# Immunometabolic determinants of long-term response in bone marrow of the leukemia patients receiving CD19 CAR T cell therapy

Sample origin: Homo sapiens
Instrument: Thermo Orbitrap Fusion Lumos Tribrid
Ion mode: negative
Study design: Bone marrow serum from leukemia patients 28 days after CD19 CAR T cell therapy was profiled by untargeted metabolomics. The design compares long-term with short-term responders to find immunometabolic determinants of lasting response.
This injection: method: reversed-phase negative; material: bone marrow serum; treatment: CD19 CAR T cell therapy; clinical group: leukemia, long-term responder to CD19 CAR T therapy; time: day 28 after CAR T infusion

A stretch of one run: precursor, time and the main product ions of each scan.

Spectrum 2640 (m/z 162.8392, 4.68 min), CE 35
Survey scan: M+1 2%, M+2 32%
44.9978:100% 59.0135:24% 62.9433:18% 118.9178:88% 118.9919:86% 134.9136:37% 162.8383:82%

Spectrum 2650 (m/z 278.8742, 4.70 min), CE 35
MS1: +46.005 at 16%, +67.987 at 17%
78.0937:9% 82.9117:9% 147.1146:8% 152.9279:12% 185.8282:9% 190.1180:10% 194.8885:100% 222.8833:61% 245.1247:12% 277.0441:11%

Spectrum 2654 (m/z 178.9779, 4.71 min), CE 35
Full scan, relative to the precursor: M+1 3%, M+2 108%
44.9977:100% 47.0078:23% 54.9655:3% 60.9928:3% 72.0696:3% 76.9822:3% 88.9875:7% 90.9976:40% 94.9924:5% 121.1333:3% 134.9872:26%

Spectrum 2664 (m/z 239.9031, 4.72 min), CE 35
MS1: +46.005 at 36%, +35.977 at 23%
45.4980:28% 47.1552:37% 94.0258:32% 105.2541:29% 105.7901:35% 117.7539:34% 133.6511:30% 162.9069:34% 173.5137:41% 178.2970:100% 204.3598:32%

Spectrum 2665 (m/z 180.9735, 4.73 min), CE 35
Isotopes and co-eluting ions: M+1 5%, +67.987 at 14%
44.9977:100% 49.0035:28% 68.9954:4% 90.9038:8% 92.9194:27% 92.9932:45% 112.9851:5% 136.9829:12%

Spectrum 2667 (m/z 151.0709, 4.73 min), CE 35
44.9977:8% 52.9722:4% 60.9815:4% 86.0508:32% 88.0664:100% 106.0770:72% 115.1467:4% 151.0701:13%

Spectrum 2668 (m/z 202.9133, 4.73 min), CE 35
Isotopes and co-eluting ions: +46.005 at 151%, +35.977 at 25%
44.5406:37% 50.7286:46% 62.0757:44% 66.8116:47% 81.7758:40% 85.0472:39% 116.9478:46% 124.1995:44% 135.2695:43% 140.6568:48% 178.2924:100% 178.3011:88%

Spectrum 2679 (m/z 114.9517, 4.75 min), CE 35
41.9981:6% 44.9977:14% 47.0021:11% 53.0323:4% 68.9953:25% 85.0379:5% 96.9405:5% 97.9308:31% 114.9509:100%

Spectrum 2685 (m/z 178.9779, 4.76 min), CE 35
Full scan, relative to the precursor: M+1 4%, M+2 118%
40.0394:3% 44.9977:100% 47.0078:23% 59.0134:4% 60.9928:4% 84.9903:3% 88.9875:10% 90.9976:37% 134.9873:24%

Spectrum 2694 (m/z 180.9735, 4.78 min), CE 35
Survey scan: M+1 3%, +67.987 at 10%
44.9977:100% 49.0035:30% 51.0816:2% 68.9954:3% 90.9039:4% 92.9194:24% 92.9932:47% 112.9850:5% 136.9093:2% 136.9829:21%

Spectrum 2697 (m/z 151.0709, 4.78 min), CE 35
54.0070:4% 62.0150:4% 86.0508:34% 88.0665:100% 93.0343:4% 100.9562:4% 106.0770:67% 134.1748:4% 151.0701:12%

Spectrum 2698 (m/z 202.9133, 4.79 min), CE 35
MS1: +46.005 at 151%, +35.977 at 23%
44.9978:76% 73.9240:54% 75.0047:100% 98.0330:57% 129.0816:60% 146.9671:64%

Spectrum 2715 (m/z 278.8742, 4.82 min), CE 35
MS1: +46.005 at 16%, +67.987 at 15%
94.0885:9% 95.9952:9% 171.8908:9% 188.7926:8% 194.8885:100% 206.2390:9% 222.8834:75% 232.1119:8% 274.9538:8%

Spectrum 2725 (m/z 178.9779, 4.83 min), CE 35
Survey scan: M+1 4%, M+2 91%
44.9977:100% 47.0078:24% 47.0091:5% 49.9739:2% 60.9927:4% 69.9978:3% 84.9904:5% 88.9876:7% 90.9244:2% 90.9976:39% 92.9953:4% 134.9872:13% 157.8381:3%

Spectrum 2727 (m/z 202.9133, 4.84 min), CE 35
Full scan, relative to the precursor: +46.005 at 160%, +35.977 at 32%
43.9618:84% 44.9977:100% 72.0275:96% 72.0715:78% 141.9167:83%

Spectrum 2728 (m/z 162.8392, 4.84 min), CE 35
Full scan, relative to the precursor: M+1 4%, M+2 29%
41.0027:22% 44.9977:98% 89.9435:20% 99.9682:26% 118.9178:100% 118.9918:69% 127.1703:22% 129.8584:26% 133.0477:22% 134.9135:60% 145.8901:41% 154.8636:22% 162.8384:88%

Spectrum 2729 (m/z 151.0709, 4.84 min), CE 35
58.9267:3% 62.0328:3% 65.9175:3% 71.9154:3% 86.0508:30% 88.0665:100% 106.0769:63% 151.0699:11%

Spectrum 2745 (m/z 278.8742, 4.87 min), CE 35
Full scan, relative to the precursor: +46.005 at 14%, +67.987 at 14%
69.9115:13% 72.9524:12% 95.0637:13% 131.8741:14% 185.0031:14% 186.8551:16% 194.8885:100% 206.8885:15% 207.8610:13% 217.0298:12% 222.8834:95% 271.9011:13%

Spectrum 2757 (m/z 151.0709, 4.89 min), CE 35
44.9978:6% 45.0146:3% 61.9885:4% 81.8774:3% 82.1097:4% 86.0508:37% 88.0664:100% 106.0769:60% 121.8727:3% 122.9516:4% 138.1176:4% 151.0701:13%

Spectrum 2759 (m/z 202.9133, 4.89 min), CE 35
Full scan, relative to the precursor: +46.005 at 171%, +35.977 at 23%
66.0659:90% 110.0539:94% 168.0191:100% 173.8230:100%

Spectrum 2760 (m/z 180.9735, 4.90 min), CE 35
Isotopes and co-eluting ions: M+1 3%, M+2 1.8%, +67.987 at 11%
44.9977:100% 49.0035:29% 57.0414:2% 68.9953:4% 90.9038:5% 92.9194:20% 92.9932:45% 112.9853:3% 136.9829:22%

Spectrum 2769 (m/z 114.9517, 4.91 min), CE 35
41.9981:8% 44.9978:12% 47.0019:14% 49.0159:4% 62.0761:5% 68.9953:22% 71.0135:7% 75.9328:5% 76.9894:6% 79.0789:5% 97.9307:32% 114.9509:100%

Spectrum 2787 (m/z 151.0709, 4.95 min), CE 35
41.0623:4% 43.9673:3% 44.9316:4% 44.9978:6% 52.0721:4% 67.0833:4% 86.0508:39% 88.0665:100% 88.9874:4% 106.0769:65% 151.0696:10%

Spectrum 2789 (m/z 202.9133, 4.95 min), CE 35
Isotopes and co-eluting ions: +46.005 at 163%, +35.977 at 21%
44.9978:91% 57.0710:85% 94.1124:83% 101.0805:86% 116.9464:100% 190.2308:84% 193.2114:83%

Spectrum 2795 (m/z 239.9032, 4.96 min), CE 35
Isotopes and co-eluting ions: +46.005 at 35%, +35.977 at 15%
49.0018:100% 74.0256:94% 88.9612:76% 192.1404:95%

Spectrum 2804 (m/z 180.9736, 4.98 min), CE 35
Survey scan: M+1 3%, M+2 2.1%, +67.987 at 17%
44.9977:100% 49.0035:32% 68.9954:2% 90.9039:3% 92.9194:25% 92.9932:46% 112.9850:5% 136.9090:3% 136.9830:17%

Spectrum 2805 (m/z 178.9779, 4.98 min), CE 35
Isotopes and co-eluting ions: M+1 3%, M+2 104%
44.9977:100% 47.0078:23% 50.9392:3% 60.9928:3% 66.8861:3% 88.9876:7% 90.9976:44% 94.9928:4% 116.9940:3% 134.9873:25%

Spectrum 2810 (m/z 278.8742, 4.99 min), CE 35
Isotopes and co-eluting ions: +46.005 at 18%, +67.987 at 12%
79.9268:10% 79.9298:10% 91.9996:10% 104.9522:10% 149.8524:10% 168.1964:9% 194.8885:100% 206.9293:10% 222.8834:73%

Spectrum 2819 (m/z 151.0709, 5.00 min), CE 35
44.9979:5% 49.0619:4% 86.0508:38% 88.0665:100% 90.0940:4% 106.0769:76% 125.1269:3% 151.0697:11%

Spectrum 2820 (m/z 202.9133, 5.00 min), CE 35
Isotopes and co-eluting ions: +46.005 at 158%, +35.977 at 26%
44.9978:100% 60.0042:76% 95.8807:67% 137.9742:71% 160.0544:74%

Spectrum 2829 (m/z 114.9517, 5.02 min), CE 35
41.9981:9% 44.9977:14% 47.0020:15% 55.9077:4% 61.9459:5% 68.9953:16% 97.9308:26% 114.9510:100%

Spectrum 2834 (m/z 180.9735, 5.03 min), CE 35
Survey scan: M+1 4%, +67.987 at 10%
44.9977:100% 49.0035:24% 68.9953:6% 90.9039:4% 92.9194:21% 92.9932:42% 112.9854:4% 136.9829:18%

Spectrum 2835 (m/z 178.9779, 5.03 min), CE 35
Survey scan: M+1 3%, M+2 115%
44.9977:100% 47.0078:23% 60.9928:3% 69.0049:3% 88.9876:6% 90.9241:4% 90.9976:45% 92.9951:5% 94.9926:5% 119.1404:3% 130.0172:3% 134.9873:22% 150.8828:3% 150.9533:3% 164.1021:3% 170.9596:3% 175.0813:3%

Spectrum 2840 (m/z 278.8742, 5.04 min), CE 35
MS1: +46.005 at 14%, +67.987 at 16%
51.2669:10% 64.8297:9% 127.6471:10% 149.5654:15% 149.5824:11% 149.5906:14% 149.5984:26% 149.6074:41% 149.6167:74% 149.6262:65% 149.6354:47% 149.6432:15% 149.6522:17% 149.7014:10% 178.2909:11% 178.2989:17% 194.8885:100% 222.8835:54%

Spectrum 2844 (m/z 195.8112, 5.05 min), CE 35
53.0094:19% 59.0450:20% 88.0479:28% 89.0209:28% 113.0206:27% 114.0275:27% 160.8414:100% 169.9338:20% 195.8102:23%

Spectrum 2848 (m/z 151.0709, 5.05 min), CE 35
44.9978:6% 86.0508:43% 86.0541:7% 88.0665:100% 106.0769:76% 151.0698:11%

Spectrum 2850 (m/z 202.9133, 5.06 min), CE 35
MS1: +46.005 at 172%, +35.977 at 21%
57.0175:62% 62.9710:71% 75.0048:100% 105.0978:68% 106.1095:59% 116.9476:73% 119.1340:60% 140.9764:60% 142.1118:66%

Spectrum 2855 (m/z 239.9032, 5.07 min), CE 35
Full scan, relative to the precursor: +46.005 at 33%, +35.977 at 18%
50.9567:79% 55.0151:86% 66.0700:83% 73.9367:74% 151.9225:100% 215.2146:91%

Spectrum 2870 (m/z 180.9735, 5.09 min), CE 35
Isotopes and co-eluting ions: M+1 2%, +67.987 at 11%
44.9977:100% 49.0035:29% 68.9955:4% 90.9038:6% 92.9194:21% 92.9932:48% 112.9851:4% 136.9094:3% 136.9829:19%

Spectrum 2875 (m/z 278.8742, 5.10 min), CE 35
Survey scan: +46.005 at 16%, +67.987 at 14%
50.9564:11% 50.9762:12% 194.8886:100% 222.8832:78%

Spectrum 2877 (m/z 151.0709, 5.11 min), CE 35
41.9388:3% 44.9978:7% 48.9360:3% 56.8896:3% 76.9373:4% 81.9689:4% 83.0169:4% 86.0508:41% 88.0665:100% 106.0770:75% 151.0701:10%

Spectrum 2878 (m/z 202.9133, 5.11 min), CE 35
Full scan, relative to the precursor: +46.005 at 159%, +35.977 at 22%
44.9978:85% 59.0133:54% 70.0426:52% 74.8851:56% 75.0048:100% 93.9779:58% 184.9076:58%

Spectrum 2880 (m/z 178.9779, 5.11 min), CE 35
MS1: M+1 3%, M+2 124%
44.9977:100% 47.0078:23% 55.9924:2% 58.0040:3% 84.9904:3% 88.9468:3% 88.9875:3% 90.9243:3% 90.9976:50% 92.9954:5% 134.9872:26% 149.8639:3%

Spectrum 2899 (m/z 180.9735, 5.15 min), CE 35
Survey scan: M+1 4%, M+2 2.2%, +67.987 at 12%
44.9977:100% 49.0035:32% 68.9954:4% 90.9039:6% 92.9194:25% 92.9932:51% 94.0791:2% 112.9849:7% 136.9829:19% 161.1414:2%

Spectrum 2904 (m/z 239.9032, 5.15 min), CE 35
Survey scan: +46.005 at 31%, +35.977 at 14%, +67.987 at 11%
50.7278:45% 54.4682:26% 77.5158:28% 123.6740:26% 144.4771:27% 148.5465:28% 156.7301:32% 159.1599:27% 173.6798:28% 178.2934:100% 180.3414:28% 195.0185:33% 201.3159:28% 234.1405:28%

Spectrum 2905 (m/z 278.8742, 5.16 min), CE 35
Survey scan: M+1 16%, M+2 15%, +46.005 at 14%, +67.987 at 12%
67.9775:12% 68.9953:11% 96.8859:12% 123.9461:11% 194.8885:100% 208.2155:13% 222.8833:65% 266.3304:14% 270.0344:15%

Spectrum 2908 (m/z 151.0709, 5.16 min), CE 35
44.9978:7% 46.9169:3% 49.0294:3% 86.0508:35% 88.0665:100% 106.0769:81% 149.0242:5% 151.0698:10%

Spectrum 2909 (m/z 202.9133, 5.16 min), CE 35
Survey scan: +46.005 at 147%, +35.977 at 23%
92.0196:77% 141.0747:100% 162.9896:75% 191.1388:91%

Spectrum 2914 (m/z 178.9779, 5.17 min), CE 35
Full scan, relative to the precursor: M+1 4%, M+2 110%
44.9977:100% 47.0078:19% 66.8949:3% 68.9186:2% 90.9975:40% 92.9954:3% 94.9925:3% 134.9872:22%

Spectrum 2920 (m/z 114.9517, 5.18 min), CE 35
41.9982:8% 42.0299:4% 44.9977:16% 47.0020:18% 68.9952:24% 97.9307:38% 114.9510:100%

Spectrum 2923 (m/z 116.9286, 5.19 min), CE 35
59.0134:7% 73.0290:14% 99.9252:100% 116.9279:55%

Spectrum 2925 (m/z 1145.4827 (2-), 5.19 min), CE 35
149.6046:8% 149.6137:16% 149.6233:17% 149.6329:11% 149.6414:6% 178.2980:6% 198.0872:13% 218.0957:6% 255.1086:8% 512.2111:8% 542.2181:9% 640.2220:9% 973.8887:7% 974.3944:7% 1136.4711:20% 1136.9736:27% 1137.4739:10% 1145.4778:100%

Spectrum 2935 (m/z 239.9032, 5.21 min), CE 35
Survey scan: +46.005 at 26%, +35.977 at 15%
47.9319:89% 107.0777:84% 140.8685:94% 169.0332:100% 233.2246:88%

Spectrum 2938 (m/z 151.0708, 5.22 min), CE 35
44.9978:5% 49.0553:3% 83.9208:3% 84.9954:3% 86.0508:34% 88.0665:100% 105.9736:3% 106.0770:70% 151.0699:6%

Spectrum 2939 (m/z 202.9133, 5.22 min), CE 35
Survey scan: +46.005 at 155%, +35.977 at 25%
45.9964:59% 46.0394:57% 56.0618:73% 72.9323:61% 75.0049:100% 77.9735:62%

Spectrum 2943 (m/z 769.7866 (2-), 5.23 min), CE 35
127.0504:2% 178.2903:4% 178.3006:7% 198.0874:8% 241.0929:3% 255.1090:4% 493.1788:5% 512.2083:3% 542.2191:4% 639.2370:3% 640.2217:3% 650.7311:2% 657.2455:5% 699.2357:3% 751.7726:4% 760.7786:21% 761.2790:21% 769.7837:100%

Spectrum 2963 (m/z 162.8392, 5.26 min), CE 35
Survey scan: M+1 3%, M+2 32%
44.9977:90% 118.9178:84% 118.9919:100% 131.9904:22% 134.9129:42% 143.8133:19% 162.8385:79%

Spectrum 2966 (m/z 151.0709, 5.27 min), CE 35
44.9978:6% 86.0508:34% 88.0665:100% 106.0770:72% 151.0705:6%

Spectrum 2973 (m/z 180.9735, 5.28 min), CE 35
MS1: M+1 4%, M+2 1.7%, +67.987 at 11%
44.9977:100% 49.0035:25% 68.9954:4% 72.8922:2% 86.9859:2% 90.9037:6% 92.9194:23% 92.9932:43% 112.9851:6% 136.9829:22%

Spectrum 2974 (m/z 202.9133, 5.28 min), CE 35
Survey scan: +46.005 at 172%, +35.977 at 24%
45.0658:44% 49.8985:43% 55.0559:44% 56.9828:41% 67.9560:48% 71.9551:47% 75.0049:100% 76.0443:46% 104.0372:51% 115.9246:49% 123.1529:42%
